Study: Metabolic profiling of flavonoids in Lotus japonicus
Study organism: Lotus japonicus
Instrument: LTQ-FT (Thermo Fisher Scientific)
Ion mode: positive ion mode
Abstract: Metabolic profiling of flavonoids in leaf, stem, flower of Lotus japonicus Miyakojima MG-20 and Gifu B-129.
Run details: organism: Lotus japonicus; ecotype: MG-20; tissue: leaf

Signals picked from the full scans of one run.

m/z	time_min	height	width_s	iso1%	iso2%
1492.9616	39.04	6.2e4	3	-	-
1263.4282	39.04	4.9e4	4	-	-
1368.5440	39.05	2.6e4	5	-	-
271.1878	39.07	2.6e4	11	-	-
373.2219	39.07	1.6e4	4	-	-
1368.6262	39.08	3.9e4	7	-	-
490.2282	39.08	3.7e4	10	21	-
1493.5024	39.08	2.0e4	10	-	-
473.2016	39.08	1.8e4	11	-	-
377.0403	39.09	3.7e4	3	-	-
1264.0482	39.09	2.8e4	3	-	-
395.2041	39.09	2.1e4	4	-	-
1139.6513	39.10	3.8e4	12	-	-
266.2325	39.10	3.7e4	7	-	-
1492.7708	39.10	2.2e4	6	-	-
1263.2706	39.10	1.9e4	7	-	-
1493.5926	39.10	1.7e4	11	-	-
379.0383	39.10	1.3e4	31	-	-
810.3993	39.11	8.6e4	3	-	-
1369.1271	39.11	1.5e4	13	-	-
1493.0485	39.12	7.6e4	6	-	-
1263.6591	39.12	6.4e4	7	-	-
249.2059	39.13	4.4e4	17	-	-
1263.5789	39.13	2.9e4	10	-	-
1493.6842	39.13	1.6e4	3	-	-
235.1803	39.13	1.4e4	13	-	-
815.9914	39.13	1.4e4	19	-	-
1493.4118	39.14	3.7e4	8	-	-
266.2324	39.14	3.3e4	6	-	-
1368.3727	39.14	1.6e4	4	-	-
1493.2279	39.16	4.4e4	5	-	-
1140.6540	39.16	2.4e4	11	43	-
271.1876	39.16	2.2e4	3	-	-
1263.8876	39.16	2.2e4	6	-	-
1369.2110	39.16	1.9e4	5	-	-
1493.7736	39.16	1.6e4	5	-	-
1493.3200	39.18	4.8e4	9	-	-
1368.5428	39.18	3.6e4	5	-	-
1492.6808	39.18	1.8e4	5	-	-
374.5606	39.18	1.5e4	62	-	-
559.3620	39.18	1.4e4	14	-	-
551.8546	39.18	1.3e4	10	-	-
1368.7888	39.18	5.9e4	8	-	-
1263.8081	39.20	3.1e4	5	-	-
298.0914	39.21	1.9e4	6	-	-
1263.9669	39.21	1.5e4	3	-	-
1263.3481	39.22	2.2e4	7	-	-
417.0378	39.22	1.5e4	10	-	-
333.6490	39.22	1.5e4	5	37	-
1263.1943	39.22	1.5e4	5	-	-
1493.0372	39.23	9.0e4	3	-	-
818.3077	39.24	2.2e4	9	-	-
847.3211	39.24	2.1e4	5	-	-
689.2791	39.25	3.1e4	9	39	-
1263.7328	39.25	1.5e4	6	-	-
266.2327	39.27	2.9e4	4	20	-
1493.1346	39.28	9.0e4	4	-	-
967.9357	39.28	1.3e4	4	-	-
378.0350	39.28	7.4e4	26	-	-
823.2634	39.28	2.7e4	12	-	-
303.0473	39.28	2.4e4	12	-	-
599.0709	39.28	2.3e4	18	-	-
720.1264	39.30	8.2e4	11	79	-
376.0380	39.30	7.8e4	65	-	-
895.1013	39.30	6.6e4	11	55	-
583.1057	39.30	6.4e4	11	-	-
298.0919	39.30	6.0e4	7	-	-
858.2083	39.30	3.2e4	11	-	-
623.0373	39.30	2.8e4	11	-	-
1159.1870	39.30	1.9e4	10	-	-
625.0343	39.30	1.7e4	11	-	-
1253.6166	39.30	1.7e4	12	-	-
440.5699	39.30	1.3e4	13	-	-
304.6405	39.32	1.6e4	17	34	-
235.1803	39.32	1.6e4	9	-	-
860.1551	39.32	1.4e4	10	-	-
250.2103	39.32	4.7e4	3	-	-
611.2864	39.32	2.8e4	5	-	-
580.5989	39.33	5.3e4	11	-	-
615.0432	39.33	4.7e4	13	-	-
266.2323	39.33	3.4e4	5	-	-
440.0682	39.33	3.0e4	14	-	-
721.1297	39.33	2.4e4	10	-	-
894.0925	39.33	2.2e4	13	-	-
863.1511	39.33	1.6e4	10	-	-
881.1350	39.35	1.4e4	9	-	-
860.6574	39.35	1.4e4	7	-	-
885.1458	39.36	2.2e4	12	-	-
550.8484	39.36	2.2e4	103	-	-
584.1091	39.36	2.0e4	10	-	-
304.6406	39.36	1.6e4	15	-	-
249.2059	39.38	3.6e4	8	-	-
417.0378	39.38	1.3e4	11	-	-
903.0950	39.38	1.3e4	7	-	-
711.1765	39.39	2.3e4	12	-	-
581.0978	39.40	5.2e4	3	-	-
536.2666	39.40	2.9e4	2	-	-
1493.3211	39.41	1.7e4	8	-	-
271.1878	39.44	2.5e4	5	-	-
1125.6410	39.47	8.2e4	3	45	-
266.2324	39.49	3.2e4	9	-	-
377.0434	39.50	4.1e4	3	-	-
1493.2191	39.50	2.4e4	5	-	-
378.0350	39.50	6.7e4	23	-	-
1102.6591	39.50	1.6e4	5	-	-
266.2324	39.53	3.4e4	6	-	-
864.8991	39.55	2.8e4	13	-	-
1368.7145	39.56	3.1e4	4	-	-
973.0109	39.57	2.6e4	22	-	-
271.1878	39.57	2.4e4	8	-	-
865.5669	39.57	1.4e4	5	-	-
711.2705	39.58	6.0e4	9	38	-
751.2636	39.58	5.4e4	9	35	-
667.2972	39.58	4.0e4	10	-	-
779.1117	39.58	1.7e4	5	-	-
235.1803	39.58	1.4e4	7	-	-
778.6903	39.59	2.7e4	2	-	-
729.2811	39.60	3.0e4	11	42	-
551.8537	39.60	1.4e4	8	-	-
1126.6467	39.61	4.1e4	3	-	-
249.2059	39.61	3.7e4	24	-	-
973.2615	39.61	2.3e4	20	-	-
778.4090	39.61	1.7e4	4	-	-
559.3618	39.61	1.5e4	18	-	-
668.3008	39.63	1.6e4	9	-	-
778.8122	39.64	8.7e4	3	-	-
865.2337	39.64	3.3e4	23	-	-
973.1359	39.64	2.9e4	17	-	-
779.0111	39.64	2.8e4	13	-	-
1111.7198	39.65	3.5e4	3	-	-
973.5119	39.65	2.4e4	7	-	-
380.0300	39.67	7.9e4	2	-	-
778.9111	39.68	4.0e4	18	-	-
271.1878	39.68	2.8e4	6	-	-
865.5673	39.68	1.6e4	8	-	-
304.6406	39.68	1.5e4	9	21	-
865.1042	39.68	8.1e4	2	-	-
266.2323	39.69	3.4e4	4	-	-
973.3862	39.69	2.3e4	14	-	-
864.7875	39.69	1.7e4	10	-	-
848.2967	39.71	1.7e4	10	70	-
1112.0139	39.71	1.7e4	5	-	-
778.5099	39.72	3.5e4	16	-	-
865.0106	39.72	3.4e4	22	-	-
271.1876	39.72	2.6e4	3	-	-
779.1116	39.72	2.3e4	7	-	-
810.3894	39.73	7.3e4	3	-	-
865.1215	39.73	5.1e4	13	-	-
266.2324	39.74	3.0e4	5	-	-
865.4559	39.74	2.3e4	8	-	-
377.0412	39.75	1.5e4	24	-	-
1140.6536	39.78	4.1e4	137	-	-
1103.6646	39.78	2.7e4	5	-	-
778.6092	39.79	5.2e4	7	-	-
972.8848	39.80	2.6e4	6	-	-
453.1753	39.80	1.8e4	10	-	-
266.2324	39.82	3.2e4	7	16	-
728.3097	39.82	1.3e4	8	-	-
778.7105	39.83	5.4e4	23	-	-
551.8537	39.83	1.5e4	8	-	-
304.6401	39.83	1.5e4	4	-	-
610.2649	39.84	5.2e4	3	-	-
997.3110	39.85	6.4e4	26	48	18
271.1878	39.85	2.8e4	8	-	-
376.0379	39.86	6.6e4	10	-	-
249.2058	39.86	3.2e4	4	26	-
374.5615	39.89	1.4e4	88	-	-
779.1144	39.90	3.5e4	4	-	-
1101.6549	39.91	2.3e4	6	-	-
378.0349	39.93	6.3e4	6	-	-
380.0320	39.93	2.5e4	36	-	-
865.2339	39.93	2.3e4	8	-	-
388.1587	39.95	3.6e4	2	-	-
700.2444	39.96	4.6e4	10	38	-
249.2059	39.96	3.9e4	6	-	-
266.2324	39.96	2.8e4	5	-	-
705.2001	39.96	1.5e4	8	-	-
1126.6420	39.97	2.9e4	3	-	-
1009.5171	39.97	2.1e4	8	80	-
817.9879	39.97	1.5e4	23	-	-
540.6121	39.99	1.7e4	11	-	-
393.1152	39.99	1.4e4	4	-	-
304.6403	40.00	1.5e4	14	-	-
266.2324	40.02	3.1e4	4	16	-
376.0379	40.05	7.9e4	13	-	-
848.2960	40.05	1.9e4	6	-	-
378.0349	40.07	6.2e4	8	-	-
388.1600	40.07	6.1e4	10	20	-
304.6403	40.07	1.6e4	8	-	-
393.1155	40.08	2.2e4	7	-	-
562.8429	40.08	1.6e4	39	-	-
559.3617	40.08	1.4e4	61	32	-
756.2706	40.08	1.3e4	9	-	-
379.0377	40.09	5.0e4	3	-	-
650.2655	40.13	1.3e4	9	-	-
1019.2931	40.13	1.3e4	10	-	-
266.2324	40.15	3.5e4	9	-	-
778.6102	40.15	1.4e4	3	-	-
271.1878	40.16	3.1e4	21	-	-
374.5642	40.16	1.4e4	9	-	-
